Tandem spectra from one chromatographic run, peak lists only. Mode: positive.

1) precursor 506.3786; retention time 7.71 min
89.062 (54), 102.069 (74), 125.097 (59), 177.114 (100), 188.106 (63), 240.165 (58), 243.150 (66), 290.167 (58), 334.777 (78), 367.260 (72), 384.740 (63), 425.380 (58), 465.386 (57), 493.408 (75)

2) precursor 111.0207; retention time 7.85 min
102.886 (100)

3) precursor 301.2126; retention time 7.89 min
104.992 (27), 119.089 (24), 125.096 (29), 131.106 (33), 183.104 (32), 250.882 (24), 258.247 (33), 260.257 (39), 267.214 (30), 274.905 (26), 275.162 (32), 283.176 (22), 299.114 (25), 301.213 (100)

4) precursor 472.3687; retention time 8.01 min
125.090 (25), 210.129 (32), 211.208 (22), 215.132 (23), 216.985 (21), 261.146 (22), 285.236 (23), 301.246 (26), 340.717 (23), 351.200 (32), 399.302 (23), 451.340 (26), 461.349 (32), 472.366 (100)

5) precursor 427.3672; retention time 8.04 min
85.101 (69), 95.085 (61), 123.121 (68), 131.167 (62), 135.117 (67), 151.148 (63), 159.127 (74), 191.186 (63), 199.156 (62), 285.264 (62), 299.272 (62), 367.347 (100), 379.947 (64), 384.365 (71)

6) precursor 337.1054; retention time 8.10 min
135.009 (28), 151.094 (10), 271.157 (20), 291.255 (24), 319.284 (22), 335.228 (17), 335.293 (25), 337.105 (100)

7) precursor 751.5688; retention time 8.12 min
115.116 (42), 117.091 (93), 173.154 (82), 189.122 (40), 214.148 (37), 271.173 (34), 273.118 (35), 301.218 (35), 306.931 (33), 311.212 (33), 356.779 (36), 749.540 (100), 749.655 (33), 751.564 (83)

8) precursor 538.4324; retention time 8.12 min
87.041 (51), 89.058 (27), 111.047 (29), 133.973 (30), 144.115 (36), 215.179 (25), 282.285 (29), 294.941 (26), 320.261 (29), 325.193 (27), 341.308 (25), 416.363 (31), 477.344 (28), 538.427 (100)

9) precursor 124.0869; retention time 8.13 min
123.066 (38), 123.088 (40), 123.996 (23), 124.034 (44), 124.089 (100), 124.111 (48)

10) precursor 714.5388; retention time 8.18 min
83.047 (15), 127.108 (17), 161.115 (14), 175.102 (12), 217.079 (17), 219.125 (12), 385.268 (12), 617.472 (14), 621.125 (15), 678.484 (12), 697.495 (13), 697.563 (13), 712.410 (18), 714.536 (100)

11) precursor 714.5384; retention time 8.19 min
203.185 (25), 209.176 (24), 283.180 (22), 348.214 (23), 412.357 (24), 441.290 (28), 491.127 (24), 553.422 (21), 575.170 (23), 618.462 (33), 647.099 (27), 712.214 (23), 712.962 (25), 714.534 (100)

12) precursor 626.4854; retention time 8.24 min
88.979 (16), 203.123 (20), 227.142 (21), 229.208 (22), 319.326 (19), 359.221 (16), 371.244 (19), 381.844 (17), 581.445 (16), 602.881 (19), 623.334 (19), 623.520 (22), 624.767 (21), 626.491 (100)

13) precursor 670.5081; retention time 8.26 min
133.090 (31), 161.079 (29), 171.176 (24), 175.034 (27), 177.107 (27), 255.284 (27), 267.185 (33), 317.705 (29), 468.249 (25), 535.181 (26), 556.910 (28), 667.464 (25), 668.541 (30), 670.507 (100)

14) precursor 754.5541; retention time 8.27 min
115.112 (32), 173.153 (83), 175.107 (25), 203.160 (24), 231.195 (25), 272.698 (24), 279.230 (24), 291.218 (33), 298.749 (25), 743.060 (31), 744.068 (32), 751.574 (41), 752.084 (100), 752.577 (44)

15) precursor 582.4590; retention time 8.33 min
114.899 (41), 133.107 (39), 159.090 (39), 161.082 (43), 166.083 (46), 177.107 (39), 301.280 (39), 329.820 (41), 343.315 (41), 383.363 (61), 398.250 (39), 565.463 (62), 571.087 (43), 582.453 (100)

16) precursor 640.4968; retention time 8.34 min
80.945 (40), 143.107 (34), 173.124 (37), 185.154 (45), 221.125 (35), 232.212 (48), 336.941 (35), 371.260 (42), 455.845 (67), 543.180 (39), 547.893 (46), 592.234 (35), 638.500 (35), 640.495 (100)

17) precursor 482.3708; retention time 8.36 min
115.072 (36), 115.115 (87), 118.098 (46), 173.153 (100), 184.890 (42), 185.030 (51), 202.891 (35), 233.178 (75), 235.218 (34), 269.725 (52), 347.280 (36), 351.725 (48), 407.210 (37), 465.370 (39)

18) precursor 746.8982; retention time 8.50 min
115.110 (66), 117.074 (67), 119.054 (65), 120.059 (67), 133.085 (100), 159.133 (90), 190.900 (57), 191.109 (57), 207.104 (62), 216.932 (58), 232.161 (58), 251.129 (66), 313.186 (62), 314.105 (82)

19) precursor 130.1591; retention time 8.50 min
108.512 (44), 111.020 (42), 111.399 (20), 111.578 (18), 130.161 (100)

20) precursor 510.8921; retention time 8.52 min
107.084 (44), 115.112 (69), 143.119 (49), 161.093 (49), 173.157 (100), 203.171 (56), 211.093 (45), 233.174 (69), 234.176 (45), 261.204 (46), 297.221 (66), 298.736 (50), 381.328 (55), 493.350 (48)

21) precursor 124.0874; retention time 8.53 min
87.513 (28), 124.090 (100)

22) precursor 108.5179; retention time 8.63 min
97.012 (47), 98.011 (55), 99.513 (60), 99.723 (31), 108.516 (100)

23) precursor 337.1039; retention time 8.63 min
151.099 (49), 186.944 (72), 198.195 (51), 205.196 (53), 226.223 (51), 247.243 (52), 252.870 (44), 299.757 (67), 303.306 (38), 319.216 (47), 321.312 (39), 335.168 (39), 335.283 (51), 337.107 (100)

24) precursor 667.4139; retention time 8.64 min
101.095 (37), 118.970 (30), 141.166 (38), 143.109 (41), 226.952 (28), 227.201 (28), 228.216 (29), 238.228 (30), 327.049 (33), 339.295 (30), 599.432 (100), 600.428 (31), 621.395 (63), 665.459 (32)

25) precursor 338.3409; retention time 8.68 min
95.088 (42), 121.102 (40), 132.986 (45), 149.132 (37), 170.963 (34), 190.154 (36), 193.162 (42), 227.220 (38), 282.274 (34), 303.295 (49), 304.307 (45), 321.318 (53), 322.316 (81), 338.337 (100)

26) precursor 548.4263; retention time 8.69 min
101.095 (100), 115.111 (91), 116.117 (38), 117.089 (62), 173.154 (79), 214.156 (47), 233.175 (37), 243.176 (61), 269.719 (60), 365.299 (58), 411.776 (38), 430.293 (42), 540.418 (37), 546.863 (41)

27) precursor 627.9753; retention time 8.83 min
81.029 (48), 99.081 (52), 117.088 (54), 155.148 (56), 159.142 (49), 206.140 (66), 206.171 (63), 255.157 (63), 290.729 (100), 294.224 (85), 342.150 (63), 464.724 (51), 621.997 (50), 625.502 (72)

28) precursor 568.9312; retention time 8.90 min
115.114 (100), 116.112 (45), 149.092 (47), 157.121 (38), 173.156 (68), 174.167 (38), 177.156 (40), 226.952 (58), 298.750 (51), 347.286 (69), 352.799 (40), 388.825 (44), 422.278 (41), 551.327 (57)

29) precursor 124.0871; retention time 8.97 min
105.970 (20), 124.088 (100)

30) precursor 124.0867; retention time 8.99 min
107.059 (19), 124.087 (100)

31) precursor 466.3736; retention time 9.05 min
105.035 (40), 113.129 (30), 133.087 (100), 140.067 (28), 264.827 (27), 274.180 (31), 283.267 (29), 302.869 (27), 354.916 (31), 372.839 (27), 443.770 (26), 450.411 (31), 451.353 (28), 466.373 (42)

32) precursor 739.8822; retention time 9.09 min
115.075 (56), 145.071 (53), 171.139 (100), 175.961 (62), 207.108 (61), 239.092 (53), 245.200 (54), 249.150 (52), 343.316 (52), 346.785 (54), 353.229 (52), 471.252 (99), 602.188 (54), 737.529 (68)

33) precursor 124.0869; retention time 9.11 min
105.953 (9), 124.087 (100)

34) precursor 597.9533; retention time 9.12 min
90.976 (45), 101.094 (99), 115.110 (100), 117.090 (43), 173.154 (66), 175.132 (80), 203.165 (48), 212.177 (42), 219.145 (48), 231.195 (63), 233.176 (40), 243.177 (45), 289.242 (41), 298.737 (41)

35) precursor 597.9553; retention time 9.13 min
99.079 (34), 115.111 (100), 117.093 (50), 173.154 (61), 174.144 (32), 204.170 (28), 214.157 (55), 231.193 (64), 241.204 (32), 250.224 (30), 267.090 (30), 307.251 (37), 328.773 (29), 582.535 (37)

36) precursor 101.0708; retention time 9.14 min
100.073 (44), 100.802 (74), 101.071 (100), 101.119 (49)

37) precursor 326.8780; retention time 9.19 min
87.042 (33), 90.973 (36), 90.997 (42), 158.963 (100), 161.916 (39), 189.160 (35), 210.888 (36), 227.136 (30), 233.903 (42), 258.950 (30), 279.904 (33), 285.916 (36), 309.209 (39), 324.903 (27)

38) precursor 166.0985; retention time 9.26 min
80.947 (8), 89.948 (3), 109.940 (14), 124.088 (29), 125.088 (18), 137.965 (11), 166.095 (100)

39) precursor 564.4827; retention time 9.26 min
133.990 (52), 171.136 (100), 172.140 (66), 185.157 (48), 187.151 (41), 226.950 (42), 230.154 (52), 310.280 (48), 351.788 (41), 362.924 (73), 400.805 (42), 547.446 (48), 562.404 (55), 564.486 (73)

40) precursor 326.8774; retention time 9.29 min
90.977 (100), 106.987 (27), 125.097 (8), 158.964 (54), 159.000 (15), 159.966 (32), 190.903 (29), 191.065 (20), 239.875 (32), 240.131 (18), 273.190 (33), 283.843 (19), 291.988 (19), 307.952 (23)

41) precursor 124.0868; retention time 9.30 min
123.093 (12), 123.962 (6), 124.034 (10), 124.088 (100)

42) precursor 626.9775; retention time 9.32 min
76.075 (39), 81.033 (39), 99.080 (39), 115.111 (94), 117.089 (81), 159.137 (51), 173.152 (100), 214.157 (38), 222.880 (52), 231.194 (44), 269.726 (41), 339.255 (38), 405.315 (59), 625.120 (39)

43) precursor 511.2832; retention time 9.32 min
129.074 (16), 142.938 (100), 144.941 (19), 158.965 (30), 168.922 (16), 189.166 (21), 191.071 (14), 216.920 (16), 228.904 (20), 250.250 (19), 296.876 (18), 394.293 (19), 509.140 (16), 511.278 (44)

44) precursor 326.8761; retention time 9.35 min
90.975 (100), 140.067 (27), 158.963 (24), 190.911 (36), 233.903 (25), 240.898 (26), 246.899 (22), 261.898 (32), 263.888 (28), 267.097 (32), 281.913 (40), 282.849 (19), 304.258 (23), 308.095 (28)

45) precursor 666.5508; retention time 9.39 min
101.097 (41), 127.144 (35), 133.087 (36), 164.108 (36), 171.137 (43), 171.160 (36), 199.169 (100), 229.145 (35), 270.718 (38), 320.023 (40), 348.812 (35), 452.747 (36), 664.522 (42), 666.553 (99)

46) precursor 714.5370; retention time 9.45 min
99.080 (37), 115.074 (60), 157.119 (41), 175.139 (33), 224.975 (32), 233.915 (31), 234.183 (38), 400.734 (31), 439.359 (40), 640.955 (36), 711.577 (100), 712.492 (32), 712.581 (89), 714.526 (32)

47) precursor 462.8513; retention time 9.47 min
90.978 (80), 113.134 (39), 133.089 (48), 158.961 (50), 206.888 (46), 226.959 (100), 252.876 (41), 265.189 (44), 294.942 (40), 335.184 (40), 396.815 (38), 421.350 (43), 447.378 (49), 453.800 (38)

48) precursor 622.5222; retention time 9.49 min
115.074 (38), 115.108 (37), 171.136 (100), 178.029 (38), 199.171 (54), 200.176 (39), 226.958 (48), 255.235 (41), 278.910 (42), 309.272 (44), 313.745 (43), 347.268 (38), 419.789 (38), 622.528 (45)

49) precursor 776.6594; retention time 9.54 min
117.087 (20), 185.078 (21), 241.218 (21), 262.835 (21), 281.246 (26), 309.280 (83), 310.280 (45), 311.296 (39), 328.262 (25), 363.089 (28), 437.881 (21), 525.350 (20), 774.558 (25), 776.657 (100)

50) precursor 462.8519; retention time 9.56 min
85.103 (29), 90.976 (25), 99.128 (32), 158.964 (100), 226.955 (71), 260.896 (38), 296.863 (21), 324.896 (26), 334.832 (29), 343.291 (22), 362.767 (23), 394.921 (33), 395.024 (20), 461.157 (24)

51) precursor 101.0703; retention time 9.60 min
101.070 (100)

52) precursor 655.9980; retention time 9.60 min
101.095 (41), 102.069 (35), 115.111 (65), 115.127 (30), 173.154 (100), 175.129 (30), 212.186 (31), 214.158 (49), 231.195 (67), 241.210 (34), 269.714 (66), 289.231 (31), 307.240 (30), 347.278 (44)

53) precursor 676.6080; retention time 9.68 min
173.152 (16), 216.924 (29), 255.233 (44), 256.238 (14), 259.178 (16), 269.250 (19), 283.264 (100), 284.270 (32), 290.730 (14), 297.281 (29), 298.279 (14), 531.683 (16), 644.564 (16), 664.433 (14)

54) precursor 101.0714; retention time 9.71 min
92.156 (37), 101.072 (100)

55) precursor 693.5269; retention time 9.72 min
115.078 (61), 115.110 (72), 156.115 (59), 190.903 (56), 190.922 (53), 226.950 (64), 243.175 (63), 255.239 (72), 260.889 (71), 385.809 (57), 418.890 (57), 679.459 (82), 685.014 (81), 693.525 (100)

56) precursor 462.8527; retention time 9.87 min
90.974 (39), 107.968 (33), 113.131 (39), 117.087 (34), 121.000 (50), 132.984 (40), 158.967 (49), 184.888 (37), 226.953 (100), 244.851 (38), 256.980 (36), 292.920 (35), 294.944 (33), 444.185 (42)

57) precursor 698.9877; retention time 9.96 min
101.099 (37), 115.116 (40), 140.070 (40), 214.155 (39), 226.951 (36), 272.206 (33), 288.922 (58), 301.217 (31), 514.244 (34), 549.354 (34), 696.006 (100), 696.503 (62), 697.003 (75), 698.988 (72)

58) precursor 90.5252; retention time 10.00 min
79.017 (44), 79.078 (3), 80.021 (7), 80.046 (4), 87.002 (16), 87.908 (4), 87.971 (3), 88.022 (100), 88.087 (2), 88.119 (3)

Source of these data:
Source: Homo sapiens
MS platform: maXis
Material: skin swab, Arm
Clinical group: healthy
Method: C18 positive ESI, maXis Q-TOF
Treatment: personal products resumed
Time: week 9
Study: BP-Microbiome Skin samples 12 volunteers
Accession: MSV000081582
